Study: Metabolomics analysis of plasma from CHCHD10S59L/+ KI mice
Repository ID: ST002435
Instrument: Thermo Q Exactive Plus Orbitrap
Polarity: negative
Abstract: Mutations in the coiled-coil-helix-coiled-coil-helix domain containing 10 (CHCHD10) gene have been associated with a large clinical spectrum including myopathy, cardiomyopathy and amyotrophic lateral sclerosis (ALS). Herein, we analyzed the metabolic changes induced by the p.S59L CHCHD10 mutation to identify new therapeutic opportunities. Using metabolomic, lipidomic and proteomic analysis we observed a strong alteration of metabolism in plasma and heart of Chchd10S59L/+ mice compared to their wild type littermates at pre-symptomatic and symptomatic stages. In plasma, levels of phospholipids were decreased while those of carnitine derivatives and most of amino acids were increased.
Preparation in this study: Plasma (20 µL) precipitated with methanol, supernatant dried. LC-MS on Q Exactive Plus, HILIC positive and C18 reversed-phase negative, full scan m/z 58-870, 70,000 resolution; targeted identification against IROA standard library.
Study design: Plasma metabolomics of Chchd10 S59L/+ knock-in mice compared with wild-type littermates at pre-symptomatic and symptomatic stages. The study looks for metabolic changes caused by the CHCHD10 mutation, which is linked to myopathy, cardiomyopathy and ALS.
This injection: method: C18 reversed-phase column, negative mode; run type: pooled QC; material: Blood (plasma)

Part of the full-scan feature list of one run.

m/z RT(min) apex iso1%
199.134 10.87 1.9e6 13
227.129 10.92 3.1e6 13
383.256 10.92 2.6e6 25
156.138 10.94 2.0e6 10
297.171 10.94 1.7e6 18
391.213 10.94 1.4e6 24
199.145 10.95 5.6e6 10
311.123 10.95 1.4e6 12
378.151 10.95 1.9e6 17
242.176 10.96 8.0e7 15
310.164 10.96 8.5e6 17
201.022 10.98 4.2e7 8
269.011 10.99 1.8e6 9
211.134 11.02 1.6e6 14
506.093 11.02 1.9e6 23
253.145 11.03 1.3e6 16
301.166 11.04 2.6e6 15
229.144 11.05 1.2e6 13
324.219 11.05 2.9e6 22
229.144 11.15 1.6e7 14
251.127 11.15 3.3e6 13
327.218 11.16 2.5e6 20
301.166 11.17 2.7e6 16
329.234 11.17 9.8e6 21
397.221 11.17 1.6e6 21
187.133 11.21 1.4e6 10
397.271 11.22 3.6e6 23
420.251 11.25 6.0e6 25
506.197 11.25 1.6e6 32
311.187 11.25 1.4e6 20
374.245 11.25 2.3e6 24
215.165 11.28 4.0e6 13
239.129 11.32 5.3e6 14
195.139 11.32 1.5e6 14
315.182 11.35 1.3e7 18
337.164 11.35 3.1e6 19
293.176 11.37 5.4e7 19
361.164 11.37 8.5e6 21
236.105 11.37 5.0e6 13
221.154 11.37 3.1e6 14
220.146 11.37 1.3e6 -
429.151 11.38 2.5e6 21
224.165 11.43 1.9e6 13
596.322 11.44 2.4e6 33
594.306 11.45 2.6e6 30
341.245 11.47 1.8e6 22
194.082 11.47 4.0e6 9
243.160 11.49 1.8e7 15
265.143 11.49 3.7e6 12
116.920 11.49 2.9e6 -
325.203 11.50 1.8e6 25
356.245 11.53 1.7e6 21
453.287 11.58 3.1e6 27
270.208 11.60 2.4e6 15
329.197 11.64 1.8e6 18
425.303 11.65 1.6e6 23
451.271 11.65 1.4e6 31
327.218 11.66 1.4e6 17
431.184 11.75 6.9e6 20
425.303 11.75 1.9e6 27
329.198 11.76 1.5e6 20
343.213 11.78 2.3e6 17
257.176 11.79 5.6e6 16
279.158 11.79 1.5e6 13
387.287 11.80 4.3e6 22
358.260 11.88 1.7e6 20
287.223 11.89 3.5e6 16
309.208 11.89 3.0e6 18
578.311 11.90 1.6e6 30
343.213 11.91 8.1e6 20
365.195 11.91 2.0e6 20
243.197 11.92 3.3e6 16
580.327 11.93 2.0e6 29
215.165 11.96 1.5e6 13
360.276 11.96 1.4e6 25
358.260 11.97 2.1e6 24
233.155 11.99 2.4e6 18
311.223 12.00 1.1e7 19
239.165 12.01 1.8e6 13
379.211 12.01 2.4e6 23
357.229 12.02 2.3e6 22
309.208 12.02 1.2e7 19
287.223 12.02 3.9e6 17
377.195 12.02 1.7e6 21
271.192 12.08 4.1e6 17
293.174 12.09 1.2e6 17
297.153 12.09 1.3e6 -
277.145 12.13 1.4e6 19
407.281 12.15 3.4e6 26
475.268 12.15 1.2e6 27
453.287 12.16 2.0e6 27
315.254 12.17 2.9e6 20
309.208 12.20 1.8e6 21
417.229 12.24 3.2e6 29
315.254 12.37 2.6e6 21
241.181 12.37 2.2e6 16
512.269 12.37 1.2e7 30
580.257 12.38 1.6e6 28
377.162 12.39 1.3e6 -
285.208 12.40 3.6e6 18
